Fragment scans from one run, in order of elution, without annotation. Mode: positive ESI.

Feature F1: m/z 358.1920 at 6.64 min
big peaks at m/z 97.062 97.068 97.074 105.060 105.066 105.073 107.081 109.095 109.101 109.108 112.026 112.033 125.091 125.098 133.056 135.115 151.102 151.109 159.097 159.105 159.113 224.070 224.079 253.124 253.134 253.144 254.135 297.002.

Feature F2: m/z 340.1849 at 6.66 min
big peaks at m/z 97.093 97.099 107.088 111.074 113.991 116.062 116.069 117.070 117.076 119.085 119.092 134.098 135.093 135.100 135.108 155.078 156.020 157.061 161.090 161.098 161.106 197.143 197.152 239.146 253.134 276.169 276.179 324.274.

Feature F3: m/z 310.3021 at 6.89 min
big peaks at m/z 97.093 97.099 135.071 138.054 151.102 151.109 151.117 189.147 189.155 189.164 293.292.
mid-size peaks at m/z 97.087 97.105 123.026 123.110 123.117 125.091 131.078 133.093 133.100 138.047 138.062 147.108 150.104 165.056 189.173 224.222 293.281.

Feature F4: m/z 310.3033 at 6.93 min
big peaks at m/z 95.082 95.088 95.095 95.101 105.079 111.040 116.014 120.078 133.085 133.093 133.100 133.107 136.106 145.097 148.111 148.119 151.094 151.102 151.109 151.117 162.131 172.957 183.125 189.147 189.155 189.164 190.161 190.170.

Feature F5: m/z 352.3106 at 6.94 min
big peaks at m/z 95.070 95.076 95.082 95.088 109.101 292.270 292.281 292.292 292.303 292.314 293.270 293.281 293.292 293.303.
mid-size peaks at m/z 105.073 109.095 109.108 111.114 126.116 149.017 149.024 149.032 196.190 196.199 222.210 222.220 225.031 330.283.

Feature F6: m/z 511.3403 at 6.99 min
big peaks at m/z 97.093 111.114 111.121 129.057 129.064 129.072 130.048 130.055 147.062 147.069 147.077 173.099 226.204 226.214 226.224 226.233 227.208 232.117 232.127 232.136 270.238 411.666 411.691.
mid-size peaks at m/z 97.099 156.068 227.199 270.227 408.284.

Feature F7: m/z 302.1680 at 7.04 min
big peaks at m/z 96.038 100.929 100.935 105.066 105.073 107.088 107.094 124.035 124.042 124.049 142.128 144.081 144.089 154.935 154.943 163.103 163.111 181.984 215.120 215.129 244.995.
mid-size peaks at m/z 96.032 124.028 144.073 181.992 215.139 239.234 244.986.

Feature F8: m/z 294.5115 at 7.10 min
big peaks at m/z 97.062 102.125 102.132 105.066 109.095 109.101 112.087 115.952 115.959 119.043 128.171 130.156 130.164 145.074 145.081 145.970 145.978 151.031 156.981 156.989 182.189 187.013 187.021 194.114 194.123 224.222 224.231 224.241.

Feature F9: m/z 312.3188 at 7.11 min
big peaks at m/z 95.076 95.082 95.088 97.093 97.099 102.113 102.119 102.125 102.132 102.138 105.060 105.066 105.073 107.074 107.081 107.088 115.079 125.091 125.098 131.093 131.100 135.034 135.041 151.063 224.222 224.231 294.304 294.315.

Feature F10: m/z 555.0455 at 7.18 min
big peaks at m/z 341.022 341.034 409.195 409.208 411.666 411.691.
mid-size peaks at m/z 121.012 121.019 123.096 135.041 135.049 162.034 189.164 210.000 210.009 320.306 320.318 341.175 341.187 363.198 367.130 367.142 409.221 411.769 452.676 452.689 461.215 489.066.

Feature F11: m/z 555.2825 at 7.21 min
big peaks at m/z 161.122 194.034 195.080 195.133 411.666 411.691 411.769.
mid-size peaks at m/z 156.036 186.987 221.180 245.045 246.150 269.122 389.411 417.083 434.088 452.068 452.109 541.069.

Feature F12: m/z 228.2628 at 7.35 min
big peaks at m/z 109.029 114.079 129.064 228.263.
mid-size peaks at m/z 97.965 97.971 101.018 101.024 116.967 121.075 126.966 177.099 195.115.

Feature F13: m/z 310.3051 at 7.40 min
big peaks at m/z 105.066 107.048 145.104.
mid-size peaks at m/z 96.088 96.094 107.081 108.056 108.089 135.078 150.135 155.101 163.103 186.900 211.152.

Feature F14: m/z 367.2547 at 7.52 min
big peaks at m/z 105.066 107.081 109.101 123.082 143.084 149.133 157.101 160.116 167.077 169.095 171.116 173.124 175.144 183.108 197.125 209.135 210.138 211.142 221.123 275.177.

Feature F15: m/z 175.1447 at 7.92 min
big peaks at m/z 109.015 109.022 109.029 125.098.
mid-size peaks at m/z 96.893 96.899 109.035.

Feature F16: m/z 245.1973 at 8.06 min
big peaks at m/z 102.125 159.089.
mid-size peaks at m/z 101.946 108.096 109.055 118.061 126.959 150.042 158.145 158.977 174.069 174.111 175.018 195.035.
small peaks at m/z 103.943 111.007 145.058.

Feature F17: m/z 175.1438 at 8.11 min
big peaks at m/z 96.076 96.082 96.088 98.954 98.960 105.060 105.066 105.073 105.079 106.052 106.058 106.065 129.057 129.064.

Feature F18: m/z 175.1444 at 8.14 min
big peaks at m/z 105.060 105.066 105.073 129.057 129.064 129.072 129.079.
mid-size peaks at m/z 155.885.

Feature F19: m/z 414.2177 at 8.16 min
big peaks at m/z 411.666 411.691 414.221.
mid-size peaks at m/z 97.068 97.074 102.100 102.106 103.110 103.116 105.066 105.073 128.020 128.028 157.985 160.985 161.106 166.036 166.045 167.965 191.100 191.108 220.029 221.066 221.076 241.035 310.259 411.679 411.769.

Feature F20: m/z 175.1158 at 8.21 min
big peaks at m/z 125.098 159.009.

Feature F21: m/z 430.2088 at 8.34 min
big peaks at m/z 109.095 159.105 411.666 411.691 411.769 430.207.
mid-size peaks at m/z 105.060 126.088 133.056 133.100 147.100 175.110 176.095 186.952 229.127 243.160 324.160 329.153 411.743 416.240.

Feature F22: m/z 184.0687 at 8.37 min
big peaks at m/z 102.125.
mid-size peaks at m/z 97.958 97.965 97.971 108.049 113.037 125.098 155.901.

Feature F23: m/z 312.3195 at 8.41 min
big peaks at m/z 95.039 95.045 95.051 95.082 95.088 95.095 107.081 107.088 109.055 109.088 109.095 109.102 123.103 123.110 123.117 135.108 135.115 149.094 149.102 149.110 149.117 152.958 152.965 165.113 165.121 181.119 181.128 181.145.

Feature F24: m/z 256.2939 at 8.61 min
big peaks at m/z 119.078 256.296.
mid-size peaks at m/z 107.088 113.037 115.959 136.069 147.108 161.106 179.082 202.105 207.019 212.159 232.194.

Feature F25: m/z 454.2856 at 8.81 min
big peaks at m/z 135.115 149.125 149.133 159.081 173.082 173.090 203.118 203.127 211.106 228.100 245.095 245.105 245.115 245.125 247.127 247.137 256.958 301.197 323.166 342.302 342.314 404.315 411.666 411.691 411.769.
mid-size peaks at m/z 123.117 203.109 211.115.

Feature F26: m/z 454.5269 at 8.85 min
big peaks at m/z 104.118 107.081 109.062 119.078 119.085 119.092 149.133 149.141 161.138 175.093 195.089 204.078 214.032 245.115 245.125 245.135 246.110 246.120 247.137 247.147 263.092 263.102 279.132 301.087 411.666 411.691 411.769 424.312.

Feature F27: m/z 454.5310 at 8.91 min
big peaks at m/z 100.101 110.105 116.069 116.075 116.082 123.110 123.117 125.091 125.098 149.141 154.999 155.007 254.145 255.159 255.169 272.162 315.144 324.274 324.285 324.297 342.126 342.137 342.149 342.161 411.666 411.691 411.769.
mid-size peaks at m/z 149.133.

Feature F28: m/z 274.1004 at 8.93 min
big peaks at m/z 95.039 95.045 95.076 95.082 95.088 95.095 99.017 99.024 99.030 105.066 106.078 106.084 106.091 119.085 119.092 119.939 119.946 143.084 143.092 149.009 149.017 160.108 160.116 194.149 228.090 259.080 259.090 259.100.

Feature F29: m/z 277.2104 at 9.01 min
big peaks at m/z 95.045 95.051 95.057 95.082 97.062 104.060 111.054 111.061 119.029 119.078 119.085 119.092 121.096 121.124 123.075 123.082 127.102 127.109 131.078 149.017 149.024 157.093 161.098 161.106 161.114 182.095 182.104 182.112.

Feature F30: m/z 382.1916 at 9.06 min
big peaks at m/z 102.125.
mid-size peaks at m/z 95.076 95.082 109.102 128.064 177.040 178.005 259.120 269.122 279.217 285.159 292.075 308.315 312.051.

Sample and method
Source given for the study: Fungi
Mass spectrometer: micrOTOF
Preparation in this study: Crude extracts of fungal pure cultures analysed by UPLC-HR-ESI-MS/MS on a micrOTOF instrument.
Material: crude extract of pure culture
Setting: root endosphere of plants, Europe
Method: UPLC-HR-ESI-MS/MS micrOTOF
Title: Metabolomics-based chemotaxonomy of root endophytic fungi - UPLC-HR-ESI-MS/MS dataset
